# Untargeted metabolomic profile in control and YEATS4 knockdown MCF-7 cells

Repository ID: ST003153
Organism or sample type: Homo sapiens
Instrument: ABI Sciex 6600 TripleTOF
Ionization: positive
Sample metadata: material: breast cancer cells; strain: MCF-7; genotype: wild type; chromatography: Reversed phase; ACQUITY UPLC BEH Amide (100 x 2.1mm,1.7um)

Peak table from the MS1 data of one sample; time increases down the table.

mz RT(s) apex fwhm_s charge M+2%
265.014 21 1.9e4 23 1 -
250.998 22 3.0e4 3 - -
431.153 25 3.2e4 3 1 -
504.392 25 1.4e4 2 1 -
251.021 26 1.4e4 6 - -
383.147 27 1.8e4 2 1 -
136.079 27 3.6e4 6 1 -
307.199 28 1.9e4 3 - -
663.547 29 2.5e5 2 1 8
680.573 29 2.6e4 2 1 -
393.303 32 2.0e7 3 1 2
376.277 32 1.9e7 3 1 2
751.544 32 5.5e5 3 - -
768.572 32 3.7e5 3 - -
398.258 32 1.5e5 3 1 -
338.355 32 1.1e5 3 1 -
375.123 32 3.3e4 2 - -
448.309 32 3.3e4 2 - -
375.266 32 2.9e4 3 - -
286.286 32 2.6e4 4 - -
431.283 32 2.3e4 3 - -
511.334 32 1.6e4 2 - -
282.290 33 7.7e4 3 - -
485.307 33 3.2e4 3 1 -
401.357 33 2.7e4 3 - -
280.274 33 1.4e4 3 - -
355.076 34 7.4e4 3 1 -
477.363 34 4.3e4 4 1 8
336.338 34 3.5e4 3 - -
326.319 34 3.3e4 3 - -
415.230 35 1.8e6 3 1 3
432.256 35 1.9e5 3 1 -
502.395 35 8.1e4 3 1 -
119.089 35 6.6e4 3 - -
273.272 35 2.4e4 3 - -
254.257 35 2.3e4 3 - -
135.085 35 1.9e4 3 - -
482.424 35 1.7e4 2 - -
295.130 35 1.4e4 3 - -
387.196 36 2.2e6 2 1 2
